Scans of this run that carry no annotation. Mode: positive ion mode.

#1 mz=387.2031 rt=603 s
207.0340   3%
216.9191   3%
231.9696   4%
234.1715   3%
295.1884   5%
299.3433   4%
318.9962   4%
341.1918   13%
342.1831   5%
371.2271   4%
384.3368   4%
385.2488   28%
385.2968   10%
387.2006   100%

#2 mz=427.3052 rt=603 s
80.9440   8%
193.0866   6%
203.1425   7%
226.9469   6%
274.1210   9%
323.0008   8%
327.2825   10%
387.1477   8%
401.3116   6%
409.2825   10%
421.1350   7%
424.3998   9%
425.2336   10%
427.3030   100%

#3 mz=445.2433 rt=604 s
91.9761   7%
100.0810   4%
133.0833   5%
285.1246   6%
305.7009   5%
353.2245   4%
359.1830   8%
399.2354   9%
400.2278   4%
442.4110   5%
443.3326   50%
445.2373   100%

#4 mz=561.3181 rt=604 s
88.0449   4%
156.9465   3%
187.1443   5%
234.1664   4%
264.2667   8%
309.3386   4%
310.3110   4%
469.3153   4%
515.3200   10%
516.3237   5%
521.2598   3%
559.3802   45%
559.5206   9%
561.3251   100%

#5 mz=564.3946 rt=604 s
264.2731   6%
265.2786   5%
266.2003   6%
282.2776   19%
309.3308   9%
310.3076   18%
311.3005   6%
456.3399   6%
561.2640   10%
561.3262   100%
561.3820   20%
562.3240   27%
562.3864   8%
564.3909   13%

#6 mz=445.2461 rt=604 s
131.0853   16%
165.0868   16%
183.0622   14%
226.9514   21%
231.2112   32%
250.9611   23%
342.1971   20%
346.1791   15%
385.2822   16%
399.2342   41%
401.1826   17%
404.3594   16%
443.3067   97%
443.3306   100%

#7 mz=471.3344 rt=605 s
123.1127   57%
147.1148   54%
230.2508   54%
237.0539   70%
263.0898   100%
328.2997   76%
368.3456   49%
368.9624   43%
373.2269   59%
385.2797   68%
468.3519   46%
468.4143   76%
469.7403   54%

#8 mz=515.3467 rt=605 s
133.9557   4%
176.9572   5%
181.1143   5%
237.0216   4%
432.9705   4%
449.0644   5%
469.4372   5%
471.0241   5%
475.3840   8%
483.2679   5%
512.3142   5%
512.5068   8%
513.4012   9%
515.3538   100%

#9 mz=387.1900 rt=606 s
80.9479   32%
117.1076   16%
121.0708   16%
248.1221   16%
300.1525   18%
304.3059   18%
341.1942   71%
347.3318   23%
362.1873   21%
385.2719   100%
385.3575   15%

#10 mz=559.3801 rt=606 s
87.0420   6%
99.0777   6%
133.0891   6%
175.1344   9%
203.1249   8%
411.2626   7%
468.8047   6%
516.3209   9%
542.9830   7%
556.3647   7%
556.4028   9%
557.3879   9%
557.4366   8%
559.3788   100%

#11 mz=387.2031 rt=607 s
88.0362   26%
111.1157   30%
284.1521   13%
285.1636   15%
304.9740   36%
317.1238   16%
341.1949   30%
372.2142   20%
385.2539   98%
385.2905   100%

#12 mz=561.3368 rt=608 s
147.0969   7%
236.2074   5%
282.2896   10%
310.3082   11%
311.2824   7%
367.2045   6%
470.3140   5%
490.9874   6%
515.3212   18%
519.2590   12%
520.2558   6%
558.4748   6%
559.3815   100%
559.5137   19%

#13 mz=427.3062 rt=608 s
147.0773   6%
165.0886   6%
191.1105   4%
216.1458   4%
226.9547   4%
232.1298   5%
357.1337   5%
362.9174   5%
386.1924   5%
386.9506   5%
410.4048   6%
425.2191   7%
425.4937   8%
427.3049   100%

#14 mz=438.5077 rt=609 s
87.0482   5%
98.9823   80%
141.0683   6%
175.1321   4%
193.1173   5%
203.0979   5%
268.1721   3%
284.2956   5%
406.1448   3%
421.2014   8%
435.0616   3%
436.2228   5%
436.3996   4%
438.5025   100%

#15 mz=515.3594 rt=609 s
137.0531   5%
241.0994   5%
256.2538   4%
274.2720   4%
327.1952   6%
446.1845   6%
459.3470   4%
469.3225   7%
473.2659   4%
501.5096   5%
510.8898   4%
512.3016   5%
513.5049   4%
515.3522   100%

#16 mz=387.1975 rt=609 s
135.0022   7%
135.0952   5%
175.1293   3%
264.2368   4%
299.2368   6%
303.3569   5%
318.1675   5%
385.2015   8%
385.2625   21%
385.3844   4%
387.1993   100%

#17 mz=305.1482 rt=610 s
80.0484   81%
107.0802   28%
113.0609   67%
212.2330   29%
287.0698   25%
303.1350   100%
303.1807   20%
303.3002   36%

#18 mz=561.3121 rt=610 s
156.0945   7%
158.1848   6%
175.0212   5%
263.2500   5%
282.2798   9%
297.1586   5%
413.6832   8%
515.3564   6%
516.3304   6%
519.2587   9%
521.2708   5%
559.3125   5%
559.3856   100%
559.5181   27%

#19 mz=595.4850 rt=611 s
89.0576   10%
123.1094   10%
136.1099   11%
174.1157   8%
179.0867   10%
252.1013   11%
284.9622   8%
509.2461   9%
533.2465   8%
556.5333   8%
593.3464   11%
593.4618   19%
593.5601   15%
595.4901   100%

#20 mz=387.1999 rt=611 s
115.9637   7%
279.2313   6%
295.1834   6%
316.0541   8%
339.2147   7%
341.1883   39%
342.1961   14%
343.1966   10%
385.1537   5%
385.2553   36%
385.2844   21%
387.1995   100%

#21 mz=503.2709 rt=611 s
225.1075   28%
241.1053   38%
381.9171   47%
399.2339   48%
409.9692   62%
416.2267   29%
438.1998   57%
457.2762   100%
457.3396   50%
458.2782   53%
458.3067   45%
501.1500   48%
501.3348   66%
501.3811   100%

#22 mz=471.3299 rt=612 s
81.0696   9%
135.1131   7%
187.0364   8%
351.1734   7%
428.3565   4%
468.3493   7%
468.4120   23%
468.5500   14%
469.2333   6%
469.2790   6%
469.3975   9%
471.3312   100%

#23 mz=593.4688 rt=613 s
171.1373   5%
532.3860   4%
535.3181   6%
552.9557   4%
555.9979   4%
569.0021   5%
571.7737   4%
573.4127   3%
575.5562   6%
590.3549   14%
590.8975   8%
591.3693   6%
591.4667   3%
593.4710   100%

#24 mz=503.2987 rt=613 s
238.1029   43%
279.2202   43%
307.2291   55%
357.1913   37%
437.2043   52%
454.1275   40%
455.9409   35%
461.0017   32%
482.9198   33%
500.4015   35%
500.4435   37%
501.3408   100%
501.3674   82%
501.4337   63%

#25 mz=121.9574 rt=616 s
98.9464   100%

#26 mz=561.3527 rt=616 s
140.0767   6%
203.0531   6%
221.2296   5%
227.2052   7%
269.1264   5%
282.2781   6%
299.3058   6%
301.0821   7%
513.3788   7%
515.3134   21%
536.8713   6%
545.4950   7%
559.3797   100%
559.5259   21%

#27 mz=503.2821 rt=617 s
147.0009   3%
161.1349   4%
259.1986   5%
266.1835   6%
411.2647   4%
411.3035   5%
437.0531   7%
457.1969   4%
457.2762   20%
484.2069   3%
500.2743   4%
501.3358   8%
501.3769   6%
503.2852   100%

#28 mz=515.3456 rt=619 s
192.0345   100%
236.1488   68%
247.2028   78%
250.1359   54%
256.2645   71%
381.7894   39%
479.3257   44%
512.4182   54%
512.4985   39%
513.1799   56%
513.2999   59%
513.3626   76%
513.4200   95%

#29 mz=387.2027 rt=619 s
133.0847   6%
229.1219   7%
237.1495   5%
253.2752   6%
278.2357   5%
305.1111   6%
341.1969   7%
343.0569   5%
385.1364   4%
385.2200   5%
385.2607   20%
385.2954   27%
387.1971   100%

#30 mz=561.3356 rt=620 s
95.0472   7%
133.0993   8%
266.8543   8%
282.2756   8%
327.2943   7%
411.2770   8%
473.2799   7%
515.3142   15%
516.3414   11%
558.5531   7%
559.0201   8%
559.3111   11%
559.3766   100%
559.5227   32%

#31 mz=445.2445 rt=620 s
168.0330   4%
336.1521   3%
371.2310   4%
373.2339   4%
379.2195   3%
382.2029   3%
399.1590   5%
399.2309   3%
427.3488   3%
443.2947   24%
443.3234   11%
443.4494   5%
445.2414   100%

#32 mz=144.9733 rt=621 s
103.9538   2%
121.9646   100%
123.9620   1%
131.9601   63%
132.9624   2%
133.9587   1%

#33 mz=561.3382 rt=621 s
177.1050   4%
183.0609   4%
205.0161   6%
247.0913   5%
282.2713   10%
310.3155   6%
458.2725   4%
465.0831   4%
477.2308   5%
515.3207   10%
545.4924   6%
559.1246   5%
559.3823   100%
559.5208   12%

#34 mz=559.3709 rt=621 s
87.0423   39%
147.1070   19%
183.0668   19%
225.1112   18%
226.9631   17%
400.2317   19%
496.9976   22%
515.3137   100%
516.2977   24%
519.0000   18%
519.2709   20%
556.3691   27%
557.3732   33%
557.4368   17%

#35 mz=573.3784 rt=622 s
133.0845   44%
187.0542   44%
253.1410   40%
303.1967   35%
336.9622   33%
439.1433   42%
466.9486   69%
471.4286   35%
484.1088   44%
487.3131   36%
502.9649   40%
570.5754   40%
571.3419   55%
571.4106   100%

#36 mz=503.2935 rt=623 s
87.0455   90%
131.0679   42%
149.0248   56%
176.1085   46%
259.1128   58%
292.2007   82%
427.2407   40%
437.2003   44%
457.2625   56%
458.2831   72%
500.3523   48%
500.5034   68%
501.2460   64%
501.3613   100%

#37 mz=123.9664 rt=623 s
122.9709   6%
123.0862   3%
123.9626   100%
124.0339   5%
124.0826   34%

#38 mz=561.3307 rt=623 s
124.0816   6%
158.0601   6%
196.8727   8%
218.9890   6%
457.2741   10%
469.8404   9%
493.2260   6%
515.3280   7%
519.2592   6%
558.4460   9%
559.3873   100%
559.4886   11%
559.5250   18%
561.3279   88%

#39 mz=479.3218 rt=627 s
85.0614   6%
98.9834   14%
173.0942   6%
267.1713   11%
292.1710   5%
311.0334   6%
411.1624   5%
419.2484   5%
441.2276   8%
475.8306   6%
476.8355   6%
477.2207   8%
477.4708   6%
479.3209   100%

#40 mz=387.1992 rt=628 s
114.0889   5%
118.0966   10%
184.9982   7%
197.0814   7%
248.9855   5%
255.9462   6%
304.9787   7%
320.2336   5%
321.1340   5%
341.1876   6%
367.7161   6%
385.2452   8%
385.2774   13%
387.1981   100%

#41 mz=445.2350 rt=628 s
147.0602   6%
161.0575   4%
380.1835   5%
385.1440   6%
399.2303   14%
400.2338   5%
401.0026   6%
428.9764   3%
442.3654   5%
443.2422   5%
443.2987   16%
443.3282   23%
445.2413   100%

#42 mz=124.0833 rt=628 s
79.0548   4%
121.9636   4%
124.0856   100%

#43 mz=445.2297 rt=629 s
155.0468   15%
177.8938   28%
277.1158   16%
283.1530   16%
341.2056   15%
348.4013   22%
383.2181   15%
385.1757   17%
399.2347   53%
404.9546   19%
425.3200   19%
431.3515   15%
432.2394   17%
443.3198   100%

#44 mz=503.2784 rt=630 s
161.1295   5%
162.9981   6%
193.0831   5%
292.2766   4%
358.1878   5%
411.2763   8%
437.1928   9%
457.2819   26%
458.2706   5%
464.9709   5%
501.2969   6%
501.3409   11%
501.3832   8%
503.2805   100%

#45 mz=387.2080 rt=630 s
90.9717   16%
220.1306   9%
229.0025   16%
283.1492   10%
318.9883   10%
341.1951   54%
343.1992   11%
346.0731   12%
385.2531   100%
385.2893   44%

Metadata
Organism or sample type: Homo sapiens
MS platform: maXis impact HD
Material: stool (fecal swab)
Method: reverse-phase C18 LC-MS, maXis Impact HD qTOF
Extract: 90% ethanol-water
Dataset: American Gut Phase 1 - Metabolomics
Tags: human, stool, fecal, metabolome
